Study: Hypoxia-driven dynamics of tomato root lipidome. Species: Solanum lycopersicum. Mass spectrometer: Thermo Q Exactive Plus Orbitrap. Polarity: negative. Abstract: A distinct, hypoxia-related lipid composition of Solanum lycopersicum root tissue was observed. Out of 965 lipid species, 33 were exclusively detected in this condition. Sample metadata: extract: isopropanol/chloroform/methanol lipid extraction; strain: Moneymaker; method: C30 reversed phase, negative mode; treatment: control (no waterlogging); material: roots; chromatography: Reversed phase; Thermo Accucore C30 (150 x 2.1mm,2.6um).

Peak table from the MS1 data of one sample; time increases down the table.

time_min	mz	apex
15.48	158.968	8.8e4
15.48	158.908	6.9e4
15.49	256.906	2.3e5
15.49	115.879	7.4e4
15.51	113.925	5.0e5
15.51	149.936	4.3e5
15.51	844.607	2.3e5
15.51	198.864	8.7e4
15.53	100.924	2.4e5
15.54	112.946	1.4e5
15.54	115.915	8.4e4
15.55	112.980	1.8e5
15.55	134.921	1.4e5
15.55	158.968	8.5e4
15.55	699.497	6.7e4
15.55	144.916	6.5e4
15.56	113.023	2.0e5
15.56	115.915	6.6e4
15.58	158.981	7.8e4
15.61	158.910	6.7e4
15.63	113.925	4.5e5
15.63	956.675	2.9e5
15.63	749.534	1.9e5
15.64	112.980	1.7e5
15.65	113.023	1.9e5
15.65	112.981	1.7e5
15.65	158.990	9.7e4
15.66	113.925	4.5e5
15.70	113.988	5.3e5
15.70	101.940	7.4e4
15.71	930.660	1.2e5
15.71	115.960	6.4e4
15.72	768.555	3.3e5
15.73	113.023	2.1e5
15.73	158.981	6.7e4
15.73	146.922	1.1e5
15.75	112.945	1.5e5
15.75	745.549	1.1e5
15.76	130.928	1.7e5
15.78	160.973	4.0e5
15.78	162.019	8.4e4
15.78	158.981	8.2e4
15.80	158.968	9.4e4
15.82	101.932	3.6e5
15.82	134.921	1.4e5
15.84	130.928	2.4e5
15.84	101.923	1.0e5
15.85	134.894	3.4e5
15.85	100.924	2.9e5
15.86	142.928	5.5e5
15.86	117.918	4.3e5
15.86	113.023	1.9e5
15.86	115.959	1.1e5
15.86	115.915	1.0e5
15.86	158.990	8.7e4
15.86	159.039	8.4e4
15.86	144.978	7.3e4
15.88	131.914	2.2e5
15.88	144.978	6.6e4
15.90	112.981	1.5e5
15.91	115.960	7.2e4
15.94	844.607	2.6e5
15.94	112.946	1.3e5
15.94	115.880	7.3e4
15.99	113.023	1.8e5
16.02	856.607	2.0e5
16.02	826.561	1.1e5
16.02	589.484	9.4e4
16.04	756.555	1.5e5
16.06	794.571	8.4e4
16.07	832.608	3.4e5
16.07	112.980	1.7e5
16.08	115.915	9.9e4
16.08	144.916	8.3e4
16.10	134.921	1.5e5
16.10	158.968	8.3e4
16.11	801.573	1.0e5
16.14	115.915	1.0e5
16.15	112.945	1.6e5
16.16	147.920	1.0e5
16.16	158.981	8.2e4
16.17	130.928	2.5e5
16.17	983.813	1.7e5
16.23	112.980	1.7e5
16.23	113.024	1.5e5
16.23	112.981	1.4e5
16.23	115.915	1.2e5
16.23	535.416	9.7e4
16.23	115.960	9.2e4
16.25	117.918	4.0e5
16.26	112.945	1.5e5
16.26	158.981	9.9e4
16.28	158.968	1.1e5
16.28	827.591	9.4e4
16.29	100.924	3.3e5
16.29	158.909	8.7e4
16.30	131.914	2.3e5
16.30	115.925	7.9e4
16.32	116.931	6.5e4
16.33	112.980	1.6e5
16.33	112.946	1.2e5
16.33	144.917	8.5e4
16.33	116.924	7.5e4
16.34	113.023	1.7e5
16.34	144.979	7.7e4
16.36	160.990	7.6e4
16.37	117.924	1.4e5
16.39	213.910	3.1e5
16.39	303.898	2.5e5
16.39	134.921	1.7e5
16.39	198.864	1.1e5
16.39	115.923	1.0e5
16.39	144.916	9.5e4
16.39	119.923	7.2e4
16.39	763.549	7.2e4
16.40	130.928	2.7e5
16.40	199.850	2.5e5
16.40	115.915	1.2e5
16.40	257.908	9.8e4
16.42	100.924	3.1e5
16.42	102.930	1.4e5
16.42	115.879	1.1e5
16.42	335.912	9.5e4
16.42	200.851	7.0e4
16.43	417.876	1.1e5
16.45	330.857	9.4e4
16.45	101.940	9.0e4
16.47	118.923	5.5e5
16.47	101.932	4.3e5
16.47	112.981	1.3e5
16.47	115.924	1.1e5
16.47	158.982	7.5e4
16.47	304.899	6.7e4
16.48	113.023	1.7e5
16.48	115.959	1.0e5
16.48	118.931	8.6e4
16.49	471.384	3.8e5
16.49	134.921	1.6e5
16.49	115.915	1.1e5
16.49	158.968	9.2e4
16.50	756.555	3.0e5
16.50	144.866	8.0e4
16.51	112.980	1.5e5
16.53	100.924	3.6e5
16.55	112.980	1.5e5
16.55	101.940	8.4e4
16.55	158.969	8.2e4
16.55	144.917	8.0e4
16.56	112.946	1.2e5
16.56	116.924	6.8e4
16.58	159.039	8.1e4
16.59	115.915	1.1e5
16.59	115.880	7.8e4
16.61	100.924	3.3e5
16.61	158.981	8.0e4
16.64	145.930	3.4e5
16.64	128.927	1.3e5
16.64	146.938	8.3e4
16.66	134.921	1.7e5
16.66	744.555	9.5e4
16.69	827.590	1.2e5
16.69	144.917	8.2e4
16.71	160.934	1.1e5
16.71	112.945	1.3e5
16.71	115.878	8.5e4
16.74	115.940	7.3e4
16.75	117.918	4.7e5
16.75	134.921	1.4e5
16.75	115.960	1.0e5
16.77	113.023	1.8e5
16.77	112.980	1.6e5
16.77	115.915	1.0e5
16.77	144.916	8.4e4
16.78	102.931	9.6e4
16.79	112.946	1.4e5
16.79	158.911	6.5e4
16.80	991.657	6.5e4
16.83	112.981	2.2e5
16.84	112.980	1.5e5
16.84	756.555	1.1e5
16.87	654.568	8.3e4
16.89	112.946	1.5e5
16.92	158.981	9.3e4
16.93	248.960	1.1e5
16.93	928.635	8.6e4
16.93	159.041	6.8e4
16.95	937.534	1.5e5
16.95	342.855	1.4e5
16.95	115.915	9.4e4
16.95	280.898	6.5e4
16.96	974.624	2.7e5
16.96	132.899	7.0e4
16.98	149.936	4.5e5
16.98	136.890	4.3e5
16.98	135.894	1.5e5
16.98	341.857	1.4e5
16.98	681.512	1.1e5
16.98	261.914	1.0e5
16.98	260.916	6.7e4
17.00	158.967	9.8e4
17.02	113.925	5.3e5
17.02	158.969	1.1e5
17.05	115.915	8.3e4
17.06	112.946	1.5e5
17.07	176.912	1.4e5
17.08	100.924	2.9e5
17.08	714.507	1.1e5
17.08	158.990	9.9e4
17.08	158.981	9.3e4
17.08	115.915	8.1e4
17.09	932.675	5.4e5
17.12	112.945	1.6e5
17.13	146.938	7.6e4
17.16	112.980	1.8e5
17.17	113.023	1.8e5
17.17	159.038	8.5e4
17.18	870.623	6.4e4
17.19	160.934	1.1e5
17.19	158.967	8.9e4
17.20	113.023	1.9e5
17.20	115.959	1.0e5
17.20	116.924	7.0e4
17.21	118.923	5.6e5
17.21	114.933	4.4e5
17.21	100.924	3.3e5
17.21	130.928	2.8e5
17.21	134.921	1.4e5
17.21	115.915	1.1e5
17.21	335.912	7.5e4
17.21	144.980	7.0e4
17.23	144.917	8.8e4
17.24	128.927	6.7e4
17.27	115.961	7.0e4
17.28	115.879	1.0e5
17.28	144.866	7.6e4
17.30	117.918	4.7e5
17.30	131.914	2.5e5
17.30	112.981	1.6e5
17.30	417.876	9.3e4
17.31	101.932	4.5e5
17.31	461.400	2.3e5
17.31	113.023	2.1e5
17.31	115.915	1.1e5
17.31	112.946	1.1e5
17.31	221.878	1.0e5
17.31	115.959	1.0e5
17.31	144.916	9.2e4
17.31	159.040	8.3e4
17.31	158.969	8.2e4
17.31	144.978	8.0e4
17.33	115.916	9.3e4
17.34	828.576	2.9e5
17.35	103.039	1.3e5
17.35	782.570	7.3e4
17.37	842.587	9.8e4
17.38	112.981	1.7e5
17.38	158.990	8.9e4
17.39	112.980	1.9e5
17.39	744.555	1.8e5
17.39	829.579	1.3e5
17.42	130.928	1.8e5
17.42	131.034	1.2e5
17.47	146.922	8.4e4
17.52	134.893	4.9e5
17.53	158.981	7.0e4
17.55	149.936	3.9e5
17.55	112.980	1.6e5
17.56	130.928	2.1e5
17.56	844.652	1.6e5
17.56	112.945	1.6e5
17.57	100.924	2.5e5
17.58	117.918	3.4e5
17.58	846.623	9.2e4
17.58	115.960	9.0e4
17.59	113.023	1.9e5
17.61	117.918	4.3e5
17.61	130.928	2.3e5
17.62	118.923	4.7e5
17.62	100.924	3.2e5
17.62	335.912	6.8e4
17.65	112.946	1.6e5
17.65	609.558	7.6e4
17.65	144.866	6.9e4
17.67	149.936	4.3e5
17.67	100.924	2.9e5
17.67	765.529	1.6e5
17.67	115.915	9.7e4
17.67	144.917	7.9e4
17.68	874.663	2.8e5
17.68	102.931	7.3e4
17.69	158.969	6.8e4
17.73	113.023	1.7e5
17.74	782.571	2.4e5
17.74	280.898	6.8e4
17.75	259.901	5.0e5
17.76	113.024	1.7e5
17.76	248.960	1.2e5
17.77	201.858	2.0e5
17.77	112.980	1.7e5
17.77	260.899	1.5e5
17.78	256.906	2.6e5
17.80	135.894	1.1e5
17.81	112.945	1.7e5
17.81	274.896	1.6e5
17.81	946.691	8.8e4
17.81	158.981	8.4e4
17.81	158.909	8.3e4
17.81	143.070	6.5e4
17.82	112.980	1.8e5
17.82	158.968	9.4e4
17.82	115.915	9.4e4
17.82	242.906	7.4e4
17.84	128.927	6.9e4
17.86	158.990	8.9e4
17.89	160.973	4.5e5
17.89	117.918	4.1e5
17.89	113.022	1.7e5
17.90	842.636	5.1e5
17.90	100.924	3.2e5
17.90	796.586	1.1e5
17.90	137.023	9.4e4
17.90	158.968	9.2e4
17.90	115.959	7.7e4
17.90	159.038	7.4e4
17.91	134.921	1.2e5
17.91	956.613	1.0e5
17.91	115.915	9.1e4
17.91	158.981	8.4e4
17.98	138.018	1.5e5
17.98	158.968	9.7e4
17.99	112.980	1.8e5
18.00	113.023	1.9e5
18.00	159.040	7.9e4
18.00	115.960	7.6e4
18.01	100.924	2.6e5
18.01	158.981	6.9e4
18.03	149.936	4.0e5
18.03	117.918	3.2e5
18.03	736.571	1.1e5
18.04	112.946	1.6e5
18.04	782.561	1.4e5
18.04	668.584	1.2e5
18.04	294.950	6.4e4
18.05	112.980	1.7e5
18.05	115.915	8.7e4
18.07	158.981	8.5e4
18.09	112.945	1.2e5
18.09	158.990	8.8e4
18.11	101.940	8.3e4
18.13	115.879	1.0e5
18.14	117.918	4.6e5
18.14	130.928	2.8e5
18.14	144.866	7.4e4
18.15	134.921	1.7e5
18.15	333.856	1.2e5
18.15	115.915	1.1e5
18.15	158.981	7.5e4
18.15	335.912	7.5e4
18.16	160.917	3.7e5
18.16	115.880	9.3e4
18.16	144.917	8.9e4
18.16	144.979	7.0e4
18.18	114.933	4.5e5
18.18	117.924	1.4e5
18.18	101.923	1.0e5
18.21	874.663	1.9e5
18.23	134.921	1.6e5
18.23	872.637	8.3e4
18.23	417.876	8.3e4
18.23	868.608	6.5e4
18.24	118.923	4.8e5
18.24	101.932	4.5e5
18.24	854.592	2.5e5
18.24	113.023	1.7e5
18.24	115.923	1.1e5
18.24	115.959	1.0e5
18.24	875.666	1.0e5
18.24	224.880	1.0e5
18.24	159.038	7.8e4
18.24	144.978	7.7e4
18.29	134.893	5.2e5
18.29	767.585	1.9e5
18.29	113.024	1.5e5
18.29	112.946	1.4e5
18.29	115.880	9.8e4
18.29	128.927	7.5e4
18.29	158.911	7.0e4
18.30	814.576	8.5e4
18.34	766.581	4.1e5
18.34	884.639	2.7e5
18.34	700.601	6.7e4
18.35	812.572	4.0e5
18.35	112.980	1.9e5
18.37	158.969	8.1e4
18.38	698.594	5.6e5
18.39	112.945	1.6e5
18.39	115.915	1.1e5
18.39	158.967	1.1e5
18.40	115.879	9.1e4
18.41	158.909	7.9e4
